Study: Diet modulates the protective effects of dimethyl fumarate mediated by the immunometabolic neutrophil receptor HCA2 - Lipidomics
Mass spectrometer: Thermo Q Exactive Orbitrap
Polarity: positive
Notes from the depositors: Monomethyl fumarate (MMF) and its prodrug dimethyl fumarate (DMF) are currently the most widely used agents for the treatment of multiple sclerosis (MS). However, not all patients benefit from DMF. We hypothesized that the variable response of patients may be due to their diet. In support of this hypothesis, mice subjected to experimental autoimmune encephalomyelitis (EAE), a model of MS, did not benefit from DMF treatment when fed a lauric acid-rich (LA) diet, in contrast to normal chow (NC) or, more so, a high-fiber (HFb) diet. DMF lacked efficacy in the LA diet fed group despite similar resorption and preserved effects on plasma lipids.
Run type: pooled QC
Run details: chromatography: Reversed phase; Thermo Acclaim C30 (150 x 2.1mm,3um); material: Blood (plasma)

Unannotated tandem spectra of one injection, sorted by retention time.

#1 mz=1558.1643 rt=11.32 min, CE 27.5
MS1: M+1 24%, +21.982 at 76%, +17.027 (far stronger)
124.9997 / 3
139.1489 / 1
146.6136 / 1
148.5783 / 1
150.5900 / 1
164.0077 / 2
184.0739 / 100
185.0773 / 15
186.0781 / 7
265.4915 / 2
649.5178 / 10
907.0019 / 2
1180.8383 / 3

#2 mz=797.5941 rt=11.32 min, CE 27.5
56.0460 / 2
86.0969 / 6
91.9504 / 11
104.1078 / 2
146.9823 / 9
184.0740 / 100
185.0773 / 11
295.9424 / 3
404.7751 / 3
566.1096 / 3
704.5507 / 3
711.5782 / 3

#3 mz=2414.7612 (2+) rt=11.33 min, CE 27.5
603.5375 / 16
625.5198 / 68
626.5230 / 24
627.5438 / 8
749.5118 / 52
750.5185 / 20
808.5848 / 100
809.5910 / 42
810.5901 / 14
990.6333 / 11
1594.1915 / 12
1878.4624 / 10
2641.3374 / 12
3909.2920 / 11

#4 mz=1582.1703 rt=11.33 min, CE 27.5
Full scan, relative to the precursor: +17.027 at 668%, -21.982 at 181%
146.9822 / 28
184.0740 / 100
185.0770 / 9
407.3909 / 5
603.5392 / 8
613.5201 / 6
625.5175 / 31
626.5247 / 7
749.5187 / 12
750.5137 / 7
808.5878 / 16
851.7232 / 6
947.4285 / 6
1262.0289 / 6

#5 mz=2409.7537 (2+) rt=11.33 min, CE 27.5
387.6530 / 8
430.5020 / 9
603.5313 / 22
625.5193 / 67
626.5224 / 28
749.5115 / 61
750.5247 / 19
808.5817 / 100
809.5936 / 46
810.5969 / 18
1216.5739 / 17
1597.1593 / 13

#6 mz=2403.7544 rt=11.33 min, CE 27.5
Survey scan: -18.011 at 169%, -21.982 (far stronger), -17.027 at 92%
184.0737 / 57
260.5909 / 9
446.3046 / 11
466.9556 / 11
556.2482 / 10
603.5362 / 19
625.5195 / 100
626.5271 / 35
627.5463 / 16
749.5113 / 58
750.5230 / 14
808.5854 / 76
809.5902 / 31
1630.5135 / 15

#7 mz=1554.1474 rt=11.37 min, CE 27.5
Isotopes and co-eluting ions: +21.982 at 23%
125.0001 / 3
184.0740 / 100
786.6031 / 5

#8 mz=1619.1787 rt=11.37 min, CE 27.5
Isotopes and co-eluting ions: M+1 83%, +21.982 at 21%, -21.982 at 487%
146.9822 / 95
184.0735 / 27
603.5388 / 24
625.5190 / 100
626.5211 / 53
649.5142 / 68
650.5208 / 49
749.5159 / 32
750.5182 / 29
773.5165 / 31
808.5887 / 48
809.5967 / 15
832.5873 / 18
833.5845 / 15

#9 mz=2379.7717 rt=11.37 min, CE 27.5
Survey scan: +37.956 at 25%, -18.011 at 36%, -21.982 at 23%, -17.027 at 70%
184.0741 / 39
198.0900 / 13
473.4037 / 11
498.6093 / 10
603.5374 / 30
625.5164 / 100
626.5248 / 27
749.5063 / 66
808.5867 / 82
809.5784 / 15
1103.9933 / 12
1316.2239 / 14
1358.7528 / 14
1860.8748 / 14

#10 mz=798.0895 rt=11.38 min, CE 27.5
86.0965 / 4
91.9509 / 7
146.9823 / 2
184.0740 / 100
185.0780 / 2

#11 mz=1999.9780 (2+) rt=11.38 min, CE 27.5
507.0855 / 6
603.5367 / 13
625.5187 / 66
626.5244 / 19
649.5208 / 16
650.5173 / 6
749.5129 / 54
750.5142 / 27
773.5190 / 13
808.5853 / 100
809.5872 / 41
832.5905 / 15
833.5922 / 10
905.8625 / 6

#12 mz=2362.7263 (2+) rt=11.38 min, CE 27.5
625.5160 / 63
626.5238 / 19
749.5100 / 62
750.5248 / 21
786.6103 / 24
787.6110 / 14
808.5839 / 100
809.5869 / 48
838.9759 / 16
1194.3279 / 14
1262.8793 / 17
2569.5398 / 15
3033.7996 / 16
3694.6746 / 16

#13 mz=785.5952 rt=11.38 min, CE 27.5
60.0813 / 1
86.0967 / 4
91.9511 / 18
122.9723 / 2
125.0002 / 2
130.9633 / 1
184.0740 / 100
185.0773 / 3
385.0769 / 2
774.7877 / 1

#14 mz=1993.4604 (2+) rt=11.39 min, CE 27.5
603.5381 / 14
625.5195 / 71
626.5238 / 39
627.5263 / 17
749.5124 / 61
750.5115 / 29
751.5187 / 16
808.5859 / 100
809.5900 / 58
810.6022 / 23
813.5222 / 13
1670.8234 / 11
2794.8210 / 10
3130.4165 / 10

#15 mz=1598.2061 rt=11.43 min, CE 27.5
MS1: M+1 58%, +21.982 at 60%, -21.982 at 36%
124.9996 / 4
146.9822 / 14
184.0739 / 100
185.0773 / 6
603.5358 / 6
625.5187 / 21
626.5233 / 6
627.5288 / 4
749.5115 / 11
750.5134 / 4
751.5214 / 3
808.5844 / 9
809.5982 / 3
810.5962 / 2

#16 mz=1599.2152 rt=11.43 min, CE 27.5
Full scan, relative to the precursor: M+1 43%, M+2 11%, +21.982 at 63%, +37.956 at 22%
124.9997 / 3
146.9822 / 15
184.0740 / 100
185.0774 / 9
198.0897 / 3
502.3347 / 2
603.5385 / 5
625.5193 / 16
626.5236 / 13
627.5276 / 4
749.5099 / 7
750.5191 / 5
808.5907 / 8
809.5891 / 5

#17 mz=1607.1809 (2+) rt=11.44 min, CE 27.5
603.5354 / 16
625.5188 / 82
626.5232 / 34
649.5216 / 22
749.5134 / 52
750.5199 / 35
773.5036 / 12
808.5862 / 100
809.5874 / 39
810.6013 / 10
832.5881 / 12
833.5909 / 10
2515.3042 / 12
3064.8655 / 12

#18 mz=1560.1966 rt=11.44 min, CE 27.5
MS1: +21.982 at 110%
146.5941 / 4
146.9829 / 5
174.6316 / 4
184.0740 / 100
185.0772 / 9
246.5555 / 5
269.9327 / 5
341.8379 / 6
345.8163 / 5
382.2350 / 5
392.6584 / 6
625.5187 / 9
808.5890 / 7
1361.0344 / 8

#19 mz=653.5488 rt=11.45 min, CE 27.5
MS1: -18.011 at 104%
50.9490 / 24
53.0627 / 26
53.9578 / 21
91.9519 / 100
228.0015 / 31
235.0582 / 31
328.2384 / 30
445.2400 / 34

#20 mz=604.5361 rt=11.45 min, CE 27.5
64.9630 / 26
69.0701 / 45
91.9494 / 100
165.0700 / 38
190.9139 / 31
433.4478 / 38

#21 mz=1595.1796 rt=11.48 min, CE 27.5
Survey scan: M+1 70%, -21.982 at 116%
146.9822 / 70
184.0740 / 17
198.0894 / 9
465.2423 / 4
603.5369 / 28
603.6263 / 2
604.5406 / 18
625.3693 / 2
625.5190 / 100
626.5225 / 61
749.5119 / 46
750.5145 / 34
808.5859 / 44
809.5889 / 33

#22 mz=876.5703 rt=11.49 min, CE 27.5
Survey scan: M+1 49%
81.0702 / 2
86.0967 / 35
91.9490 / 5
95.0860 / 2
109.1016 / 2
146.9823 / 100
164.9930 / 2
465.2401 / 5
603.5364 / 24
625.5185 / 90
749.3802 / 2
749.5117 / 34
808.4469 / 2
808.5857 / 27

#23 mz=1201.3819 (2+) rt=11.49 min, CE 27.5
198.0899 / 4
397.8318 / 1
465.2398 / 4
603.5366 / 22
604.5406 / 7
625.5191 / 100
626.5214 / 26
749.5116 / 57
750.5108 / 16
808.5847 / 72
808.7384 / 3
809.5895 / 24
1594.1401 / 2
1669.9755 / 2

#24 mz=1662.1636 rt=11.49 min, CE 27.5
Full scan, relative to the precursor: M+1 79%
146.9821 / 42
200.6686 / 4
220.9804 / 5
521.2831 / 7
603.5386 / 24
625.5196 / 100
749.5128 / 47
808.5833 / 69
1616.1300 / 8

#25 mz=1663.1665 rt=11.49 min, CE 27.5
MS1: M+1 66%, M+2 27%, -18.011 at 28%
146.9822 / 67
571.3464 / 8
603.5369 / 18
604.5422 / 10
625.5190 / 100
626.5207 / 45
706.1111 / 10
749.5143 / 53
750.5192 / 27
808.5880 / 65
809.5857 / 46
901.2333 / 12
1073.2694 / 9
1299.8998 / 10

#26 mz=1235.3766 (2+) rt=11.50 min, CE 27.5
301.3426 / 5
353.2300 / 5
465.2396 / 6
506.2581 / 5
603.5386 / 17
604.5425 / 7
625.5181 / 100
626.5213 / 26
749.5121 / 78
750.5140 / 22
808.5847 / 98
809.5905 / 37
961.9279 / 5
1180.0607 / 6

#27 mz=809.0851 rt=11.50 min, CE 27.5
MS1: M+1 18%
57.0704 / 3
67.0547 / 2
81.0702 / 4
86.0967 / 33
91.9517 / 5
95.0861 / 5
146.9822 / 100
184.0739 / 12
465.2373 / 5
603.5370 / 16
604.5365 / 3
625.5192 / 37
626.5198 / 9
749.5109 / 8

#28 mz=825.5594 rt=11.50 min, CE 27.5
86.0966 / 6
91.9507 / 3
104.1071 / 1
125.0001 / 1
162.9563 / 5
184.0739 / 100
185.0775 / 12

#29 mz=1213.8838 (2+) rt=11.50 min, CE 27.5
603.5361 / 31
604.5436 / 21
625.5192 / 100
626.5245 / 56
649.5116 / 55
650.5214 / 27
651.5374 / 23
749.5132 / 63
750.5190 / 40
773.5087 / 20
808.5858 / 89
809.5867 / 45
832.5927 / 29
1935.4014 / 15

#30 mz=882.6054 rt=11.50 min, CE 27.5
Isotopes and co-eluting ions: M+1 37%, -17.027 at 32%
65.8956 / 9
91.9522 / 100
345.1409 / 15
645.7467 / 13

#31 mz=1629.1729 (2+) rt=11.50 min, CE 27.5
270.3708 / 11
603.5408 / 22
615.3416 / 13
616.4133 / 13
625.5198 / 76
626.5256 / 26
749.5096 / 82
750.5185 / 42
808.5899 / 100
809.5920 / 40
975.9988 / 13
1100.9867 / 13
1333.3127 / 14
1836.1655 / 13

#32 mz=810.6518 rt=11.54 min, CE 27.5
60.0813 / 1
86.0967 / 6
125.0001 / 1
146.9822 / 4
184.0740 / 100
627.5240 / 2

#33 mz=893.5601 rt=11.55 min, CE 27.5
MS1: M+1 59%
86.0966 / 51
91.9469 / 11
91.9518 / 60
146.9821 / 100
148.1584 / 10
197.8658 / 10
464.6866 / 11
603.5324 / 32
625.5190 / 96
689.4211 / 11
710.5750 / 38
749.5109 / 47
808.5816 / 33

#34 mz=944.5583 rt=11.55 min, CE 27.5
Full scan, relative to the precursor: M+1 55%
76.0436 / 7
86.0966 / 50
91.9510 / 68
138.1737 / 8
146.9822 / 98
166.0682 / 7
231.1829 / 8
294.0548 / 10
603.5315 / 28
625.5185 / 100
749.5095 / 46
754.7883 / 10
808.5889 / 40
917.0521 / 12

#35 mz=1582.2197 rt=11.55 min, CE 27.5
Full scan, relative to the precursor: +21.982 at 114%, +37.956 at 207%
125.0003 / 4
137.2619 / 2
146.9820 / 13
184.0739 / 100
211.3595 / 4
388.4362 / 3
602.7715 / 4
606.4955 / 4
625.5213 / 12
626.5323 / 5
713.6149 / 4
749.5107 / 5
808.5842 / 5
809.5901 / 5

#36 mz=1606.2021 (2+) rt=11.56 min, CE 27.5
382.0686 / 24
597.2098 / 29
625.5253 / 57
637.5255 / 33
749.5137 / 70
750.5121 / 39
759.5165 / 59
760.5382 / 52
769.8660 / 31
808.5896 / 100
809.5869 / 41
820.5908 / 29
1097.3192 / 31
1474.4351 / 35

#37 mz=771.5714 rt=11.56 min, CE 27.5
86.0967 / 5
91.9520 / 5
104.1075 / 1
125.0005 / 1
146.9823 / 5
184.0740 / 100
185.0775 / 9
566.5234 / 1
588.5037 / 2
630.5524 / 2

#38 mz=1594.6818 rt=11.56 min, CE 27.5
146.9822 / 44
184.0744 / 7
198.0891 / 4
465.2391 / 4
603.5374 / 22
604.5427 / 2
625.5181 / 100
626.5231 / 8
669.2255 / 2
749.5115 / 43
750.5203 / 5
808.5854 / 44
809.5955 / 4
861.4455 / 2

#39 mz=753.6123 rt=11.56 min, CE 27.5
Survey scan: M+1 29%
86.0967 / 3
91.9490 / 10
91.9552 / 4
119.0864 / 2
125.0007 / 2
169.1725 / 2
184.0739 / 100
389.3069 / 5
390.3095 / 6
419.7596 / 2
455.8378 / 2
472.2468 / 2
523.7172 / 2
744.3586 / 2

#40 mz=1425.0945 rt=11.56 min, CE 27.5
146.9823 / 100
548.3040 / 41
595.1914 / 35
625.5168 / 53
626.5189 / 42
749.5153 / 48
750.5016 / 38

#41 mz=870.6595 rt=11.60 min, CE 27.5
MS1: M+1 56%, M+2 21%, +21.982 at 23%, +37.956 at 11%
86.0968 / 7
91.9493 / 4
146.9273 / 1
146.9822 / 8
184.0740 / 100
687.5360 / 9

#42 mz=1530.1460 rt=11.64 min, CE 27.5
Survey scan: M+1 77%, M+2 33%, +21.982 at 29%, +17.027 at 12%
125.0003 / 4
167.1437 / 1
176.0798 / 1
184.0739 / 100
185.8141 / 1
191.2969 / 1
239.7698 / 1
314.5240 / 1
356.8007 / 1
392.2410 / 1
488.2542 / 1
515.0033 / 1
786.6010 / 5
905.2544 / 2

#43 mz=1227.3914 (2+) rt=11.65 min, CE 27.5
184.0737 / 24
625.5190 / 93
651.5359 / 100
675.5343 / 37
676.5396 / 26
749.5118 / 44
750.5172 / 37
775.5359 / 55
808.5890 / 67
809.5878 / 30
834.6053 / 49
858.6048 / 29
859.6149 / 27
2374.7820 / 24

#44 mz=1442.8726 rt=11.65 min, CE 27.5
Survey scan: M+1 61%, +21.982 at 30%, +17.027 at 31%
126.0554 / 39
138.0554 / 14
144.0661 / 29
158.0863 / 13
186.0770 / 43
204.0869 / 100
250.2534 / 26
264.2699 / 24
393.7125 / 12
540.7593 / 13
719.2990 / 14
1057.8284 / 14
1246.8207 / 13

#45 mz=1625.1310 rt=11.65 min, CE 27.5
125.0002 / 3
146.9822 / 2
184.0740 / 100
185.0775 / 6
198.0897 / 2
651.5389 / 1
675.5319 / 3
676.5449 / 2
799.5365 / 1
812.6187 / 2
813.6328 / 1

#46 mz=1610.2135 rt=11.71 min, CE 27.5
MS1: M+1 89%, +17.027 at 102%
124.9996 / 3
146.9818 / 3
184.0740 / 100
185.0775 / 2
198.0896 / 3
613.5208 / 2
651.5355 / 4
652.5420 / 2
675.5353 / 2
774.6046 / 2
775.5378 / 2
835.6117 / 2
836.6244 / 2
1377.9434 / 2

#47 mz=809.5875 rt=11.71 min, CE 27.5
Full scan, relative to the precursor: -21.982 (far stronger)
71.0731 / 2
81.0701 / 2
86.0967 / 26
87.1001 / 3
91.9521 / 10
95.0857 / 4
146.9822 / 70
147.9856 / 4
184.0740 / 100
185.0775 / 5
604.5416 / 12
625.5235 / 5
626.5226 / 33
750.5125 / 7

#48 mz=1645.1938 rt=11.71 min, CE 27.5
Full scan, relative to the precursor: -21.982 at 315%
146.9823 / 90
184.0742 / 45
603.5430 / 16
625.5146 / 48
626.5283 / 24
651.5314 / 51
675.5366 / 100
676.5381 / 57
749.5159 / 37
799.5240 / 46
800.5372 / 25
808.5858 / 24
858.5991 / 25
859.6194 / 16

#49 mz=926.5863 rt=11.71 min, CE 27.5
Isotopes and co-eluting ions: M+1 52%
75.0587 / 5
86.0966 / 25
91.9529 / 10
93.1058 / 3
138.9831 / 3
146.9822 / 31
382.7971 / 3
598.6269 / 3
606.9603 / 3
653.5460 / 9
675.5344 / 100
799.5275 / 27
858.6023 / 14
888.7105 / 3

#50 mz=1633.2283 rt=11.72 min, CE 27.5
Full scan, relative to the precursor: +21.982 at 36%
124.9999 / 4
146.9823 / 18
184.0739 / 100
185.0770 / 4
198.0896 / 5
408.0963 / 3
473.9208 / 3
625.5221 / 4
651.5379 / 9
675.5315 / 14
676.5424 / 10
775.5341 / 4
799.5332 / 6
800.5190 / 3

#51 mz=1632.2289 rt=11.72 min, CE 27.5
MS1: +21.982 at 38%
124.9996 / 4
146.9822 / 14
184.0740 / 100
198.0896 / 6
538.8296 / 3
613.5213 / 7
651.5414 / 9
675.5345 / 21
676.5468 / 4
775.5308 / 4
796.5930 / 4
799.5340 / 7
858.5950 / 6
1042.3506 / 3

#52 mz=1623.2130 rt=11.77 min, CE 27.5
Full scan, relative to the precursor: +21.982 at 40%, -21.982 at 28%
125.0003 / 4
146.9823 / 4
184.0740 / 100
185.0777 / 6
198.0891 / 2
625.5228 / 1
651.5404 / 2
652.5431 / 1
675.5368 / 1
775.5305 / 2
787.6162 / 1

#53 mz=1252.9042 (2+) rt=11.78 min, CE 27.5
629.5505 / 20
651.5349 / 100
652.5365 / 26
653.5521 / 9
675.5353 / 70
676.5381 / 29
775.5270 / 58
776.5331 / 18
799.5297 / 40
800.5323 / 11
834.6017 / 64
835.6052 / 22
858.6022 / 34
859.6052 / 13

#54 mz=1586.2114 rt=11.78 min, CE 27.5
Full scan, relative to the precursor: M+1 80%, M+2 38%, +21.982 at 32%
124.9999 / 3
146.9814 / 1
184.0740 / 100
198.0897 / 2
346.9605 / 1
365.0347 / 1
506.6358 / 1
534.5190 / 1
583.1494 / 1
774.6077 / 3
812.6202 / 3
820.9952 / 1
1312.9470 / 1

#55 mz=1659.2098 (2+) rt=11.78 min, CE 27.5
629.5562 / 21
651.5345 / 100
652.5367 / 41
653.5472 / 11
675.5353 / 56
676.5366 / 28
775.5270 / 68
776.5311 / 24
799.5267 / 31
800.5349 / 13
834.6007 / 79
835.6031 / 37
858.5955 / 27
859.6055 / 15

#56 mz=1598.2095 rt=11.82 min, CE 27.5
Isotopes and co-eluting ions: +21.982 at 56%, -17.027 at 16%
124.9998 / 3
184.0740 / 100
198.0892 / 1
786.6138 / 3
812.6289 / 3
981.8657 / 1
1414.6272 / 1

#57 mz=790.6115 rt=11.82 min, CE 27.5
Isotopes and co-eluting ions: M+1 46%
60.0812 / 1
86.0967 / 4
91.9515 / 3
104.1076 / 1
125.0004 / 1
184.0741 / 100
185.0776 / 2
186.0789 / 2

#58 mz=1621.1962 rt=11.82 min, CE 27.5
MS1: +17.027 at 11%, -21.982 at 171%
146.9823 / 100
184.0739 / 77
625.5195 / 70
626.5228 / 42
629.5552 / 23
651.5359 / 90
652.5369 / 51
749.5154 / 28
775.5325 / 40
776.5343 / 23
808.5911 / 23
809.5960 / 25
834.6019 / 36
835.6101 / 29

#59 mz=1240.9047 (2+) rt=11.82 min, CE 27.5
184.0732 / 4
491.2572 / 4
629.5515 / 18
630.5602 / 4
651.5345 / 100
652.5374 / 30
653.5450 / 4
675.5356 / 5
775.5278 / 54
776.5302 / 20
808.5843 / 5
834.6006 / 63
835.6046 / 23
859.6171 / 4

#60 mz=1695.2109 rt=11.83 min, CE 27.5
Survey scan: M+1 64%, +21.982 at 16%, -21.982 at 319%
146.9823 / 33
651.5402 / 15
652.5416 / 11
653.5526 / 10
654.5530 / 10
675.5345 / 100
676.5386 / 45
799.5317 / 37
800.5347 / 14
834.6039 / 8
835.6049 / 10
858.6034 / 21
859.6085 / 12
1096.2178 / 9

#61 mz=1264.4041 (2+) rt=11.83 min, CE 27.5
629.5525 / 8
651.5348 / 32
652.5404 / 15
653.5525 / 12
675.5351 / 100
675.6497 / 7
676.5392 / 28
775.5295 / 21
799.5293 / 48
800.5334 / 17
834.6019 / 24
835.6010 / 6
858.6057 / 38
859.6063 / 13

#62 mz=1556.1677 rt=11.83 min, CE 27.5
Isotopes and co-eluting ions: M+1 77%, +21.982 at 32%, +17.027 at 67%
124.9999 / 3
126.2707 / 1
126.9126 / 1
146.9816 / 4
182.9553 / 2
184.0740 / 100
240.1845 / 2
377.1555 / 3
390.0668 / 3
651.5397 / 4
812.6198 / 4
1084.8486 / 3

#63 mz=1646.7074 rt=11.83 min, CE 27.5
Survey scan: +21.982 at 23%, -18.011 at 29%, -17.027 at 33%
146.9822 / 37
184.0741 / 15
198.0894 / 7
491.2554 / 4
629.5518 / 20
630.5591 / 4
651.5347 / 100
652.5392 / 13
675.5347 / 5
676.5398 / 4
775.5269 / 41
776.5329 / 6
834.6006 / 38
835.6017 / 6

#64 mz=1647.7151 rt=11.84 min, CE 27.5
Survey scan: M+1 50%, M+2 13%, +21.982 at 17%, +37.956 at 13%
146.9823 / 36
184.0740 / 100
198.0896 / 7
629.5512 / 12
630.5547 / 8
651.5348 / 58
652.5379 / 44
653.5513 / 4
675.5398 / 3
775.5266 / 26
776.5320 / 21
834.6011 / 19
835.6062 / 18
836.6144 / 5

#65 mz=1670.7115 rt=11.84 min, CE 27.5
146.9823 / 50
198.0895 / 7
629.5536 / 20
651.5347 / 80
652.5400 / 11
653.5533 / 11
675.5344 / 100
676.5390 / 14
775.5281 / 35
799.5259 / 38
800.5319 / 5
834.6011 / 26
835.6111 / 5
858.6014 / 23

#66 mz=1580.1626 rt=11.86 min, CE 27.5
146.9818 / 27
158.7229 / 6
184.0741 / 100
249.0520 / 9
467.5009 / 10
563.5413 / 21
578.0101 / 11
651.5347 / 55
652.5463 / 13
683.5189 / 11
709.5183 / 39
768.5933 / 13
775.5312 / 35
834.6022 / 28

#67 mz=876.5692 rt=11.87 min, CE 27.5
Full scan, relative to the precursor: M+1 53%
86.0969 / 43
91.9511 / 70
146.9823 / 96
184.0742 / 15
210.9538 / 8
465.2437 / 8
603.5356 / 25
625.5172 / 100
749.5125 / 46
808.5798 / 27

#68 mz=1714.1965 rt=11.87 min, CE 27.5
146.9817 / 33
156.5548 / 5
157.8278 / 5
162.5487 / 7
243.9513 / 7
521.0768 / 9
629.5563 / 16
651.5338 / 100
652.5375 / 13
675.5416 / 18
758.0248 / 10
775.5258 / 56
834.5971 / 51
1241.9963 / 11

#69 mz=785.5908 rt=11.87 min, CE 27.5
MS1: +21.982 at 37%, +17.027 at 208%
60.0815 / 2
86.0970 / 4
91.9536 / 4
119.1543 / 1
127.0540 / 1
155.0400 / 1
162.9574 / 1
184.0740 / 100
185.0775 / 8
243.3015 / 1
306.9452 / 1
352.3781 / 1
422.6810 / 1
468.2496 / 2

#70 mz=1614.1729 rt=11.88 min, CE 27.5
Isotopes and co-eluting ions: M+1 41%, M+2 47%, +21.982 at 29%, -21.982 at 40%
124.9993 / 4
146.9818 / 14
184.0738 / 100
185.0766 / 8
317.9887 / 4
332.6218 / 4
335.7542 / 4
367.8429 / 4
651.5324 / 12
768.5959 / 6
775.5333 / 5
779.2654 / 5
834.5968 / 8
996.8317 / 5

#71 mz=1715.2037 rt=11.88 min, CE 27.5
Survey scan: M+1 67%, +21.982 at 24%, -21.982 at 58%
146.9818 / 45
203.0410 / 8
231.5230 / 8
629.5533 / 25
651.5341 / 100
652.5383 / 61
657.0596 / 11
675.5416 / 15
713.8350 / 11
775.5296 / 53
776.5381 / 38
834.5945 / 41
835.6044 / 33
1541.8689 / 12

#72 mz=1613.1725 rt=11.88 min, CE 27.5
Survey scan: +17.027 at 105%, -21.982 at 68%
146.9818 / 10
184.0740 / 100
185.0766 / 8
198.0890 / 3
392.6254 / 3
528.2937 / 3
651.5399 / 10
652.5375 / 7
675.5267 / 3
683.5016 / 4
709.5070 / 4
775.5258 / 5
1154.6376 / 3
1372.7844 / 4

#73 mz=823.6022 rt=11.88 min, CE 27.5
86.0967 / 6
87.1003 / 1
91.9489 / 4
91.9554 / 2
104.1074 / 1
125.0004 / 1
146.9822 / 12
184.0739 / 100
185.0776 / 14
186.0789 / 2
618.5570 / 3
640.5382 / 6

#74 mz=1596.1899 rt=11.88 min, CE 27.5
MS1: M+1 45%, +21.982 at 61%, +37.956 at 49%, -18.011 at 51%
123.2887 / 6
128.3103 / 5
146.9818 / 23
184.0740 / 100
234.7433 / 7
274.5949 / 7
323.5814 / 9
651.5327 / 10
775.5267 / 12

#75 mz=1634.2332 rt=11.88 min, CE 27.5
146.9820 / 60
184.0739 / 100
237.4207 / 7
543.8273 / 11
639.5340 / 23
651.5341 / 66
652.5396 / 35
653.5453 / 17
675.5345 / 45
748.5616 / 11
763.5325 / 13
775.5300 / 28
834.6092 / 30
898.6939 / 12

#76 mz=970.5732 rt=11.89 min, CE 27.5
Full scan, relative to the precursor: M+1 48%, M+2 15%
86.0968 / 36
91.9495 / 35
127.0806 / 9
146.9823 / 100
149.9726 / 8
200.0471 / 8
309.2815 / 11
500.2222 / 9
629.5483 / 24
647.1699 / 10
651.5347 / 93
775.5253 / 41
834.5928 / 30

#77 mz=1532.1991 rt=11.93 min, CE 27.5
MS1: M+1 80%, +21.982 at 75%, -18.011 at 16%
125.0004 / 3
136.0888 / 2
141.1439 / 2
148.4377 / 3
184.0739 / 100
198.0896 / 3
198.2682 / 2
300.7459 / 3
669.9097 / 3
774.4487 / 3
805.3912 / 3
856.9169 / 3
1002.6524 / 3
1125.4631 / 3

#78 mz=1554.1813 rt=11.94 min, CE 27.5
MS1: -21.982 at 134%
146.9818 / 58
184.0739 / 32
247.8706 / 20
544.7335 / 21
563.5380 / 27
651.5363 / 94
683.4948 / 100
709.5154 / 44
742.5800 / 38
751.7271 / 29
775.5253 / 48
816.3043 / 26
834.6042 / 38
904.5189 / 32

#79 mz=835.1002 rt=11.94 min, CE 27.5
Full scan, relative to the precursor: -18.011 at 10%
86.0967 / 33
91.9531 / 5
95.0860 / 4
97.1017 / 2
146.9823 / 100
184.0739 / 11
341.3073 / 2
491.2544 / 4
629.5540 / 13
630.5505 / 3
651.5346 / 53
652.5395 / 14
775.5270 / 9
776.5238 / 3

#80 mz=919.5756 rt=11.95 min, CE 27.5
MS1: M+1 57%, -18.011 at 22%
85.0171 / 14
86.0967 / 38
91.9483 / 46
91.9549 / 40
146.9822 / 71
191.9931 / 12
493.2588 / 11
494.1297 / 13
552.1813 / 11
629.5515 / 21
651.5337 / 100
775.5208 / 39
834.5980 / 27
893.6994 / 12

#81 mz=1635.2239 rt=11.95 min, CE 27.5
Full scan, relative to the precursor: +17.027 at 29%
146.9821 / 95
184.0741 / 100
198.0901 / 16
255.6222 / 16
373.8891 / 20
475.6247 / 21
639.5342 / 28
651.5352 / 90
652.5414 / 65
675.5373 / 28
775.5294 / 50
776.5291 / 35
834.5983 / 27
870.2232 / 20

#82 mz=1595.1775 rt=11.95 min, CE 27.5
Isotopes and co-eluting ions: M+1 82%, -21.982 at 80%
125.3915 / 17
130.1930 / 18
132.3762 / 15
146.9816 / 84
154.6560 / 18
176.9414 / 22
184.0737 / 100
220.5109 / 29
651.5328 / 52
652.5358 / 58
733.7268 / 38
775.5250 / 48
1092.6461 / 37

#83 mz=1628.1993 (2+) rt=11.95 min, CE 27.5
547.1542 / 24
649.9337 / 26
651.5326 / 100
749.1236 / 23
757.5188 / 45
775.5292 / 61
776.5325 / 38
834.6015 / 85
835.6078 / 39
947.6314 / 33
1739.2175 / 31
2645.5769 / 32
2675.6365 / 30
2998.7969 / 31

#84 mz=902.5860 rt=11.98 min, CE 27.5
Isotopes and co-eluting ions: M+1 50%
81.0703 / 2
86.0967 / 36
91.9507 / 9
146.9823 / 83
188.0091 / 2
341.3072 / 3
469.2697 / 2
491.2557 / 5
528.3441 / 1
629.5526 / 17
651.5345 / 100
775.3916 / 2
775.5275 / 38
834.6003 / 25

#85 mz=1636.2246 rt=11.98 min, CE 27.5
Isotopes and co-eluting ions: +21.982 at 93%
117.9361 / 2
133.2705 / 2
133.6278 / 2
146.9815 / 11
184.0739 / 100
198.0888 / 3
283.2018 / 3
415.1917 / 4
651.5322 / 9
652.5407 / 8
775.5295 / 5
1144.4128 / 5

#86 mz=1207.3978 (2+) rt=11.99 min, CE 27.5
188.3405 / 17
205.2733 / 16
282.2271 / 18
563.5430 / 33
651.5351 / 100
709.5183 / 68
768.5989 / 58
775.5358 / 32
834.6049 / 68
1608.8118 / 25

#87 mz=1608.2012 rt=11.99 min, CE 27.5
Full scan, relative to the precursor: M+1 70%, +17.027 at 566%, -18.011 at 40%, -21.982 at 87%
140.0397 / 8
146.9818 / 45
165.7624 / 10
184.0737 / 100
198.0889 / 12
238.0032 / 11
305.4617 / 13
631.0732 / 15
651.5338 / 47
1069.1971 / 15

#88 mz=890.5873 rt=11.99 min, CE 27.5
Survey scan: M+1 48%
86.0967 / 40
91.9505 / 94
105.8839 / 12
146.9823 / 100
184.0737 / 12
233.2266 / 13
244.1653 / 13
387.7573 / 13
454.4457 / 12
617.5480 / 30
639.5347 / 71
759.0814 / 12
763.5252 / 28
822.5928 / 21

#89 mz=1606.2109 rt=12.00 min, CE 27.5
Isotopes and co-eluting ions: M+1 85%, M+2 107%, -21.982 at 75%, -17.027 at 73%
115.2865 / 8
146.2258 / 9
146.9815 / 33
163.9805 / 10
165.8953 / 12
175.1503 / 10
184.0739 / 100
232.6532 / 12
315.9017 / 13
491.1518 / 16
651.5412 / 22
660.4539 / 17
709.5173 / 22
901.4369 / 23

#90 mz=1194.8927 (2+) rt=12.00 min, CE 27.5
179.3963 / 22
243.8529 / 20
319.7099 / 24
393.4978 / 25
489.9612 / 26
531.0306 / 30
651.5358 / 100
652.5444 / 37
683.5046 / 36
709.5201 / 45
742.5776 / 50
775.5325 / 50
834.6075 / 77
2211.1194 / 51

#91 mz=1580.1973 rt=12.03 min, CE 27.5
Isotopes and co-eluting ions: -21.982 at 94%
146.9819 / 52
184.0736 / 28
198.0892 / 16
461.5629 / 13
563.4580 / 13
563.5432 / 30
585.5273 / 13
629.5536 / 16
651.5327 / 100
709.5180 / 67
737.2785 / 13
768.5918 / 50
775.5336 / 29
834.6033 / 34
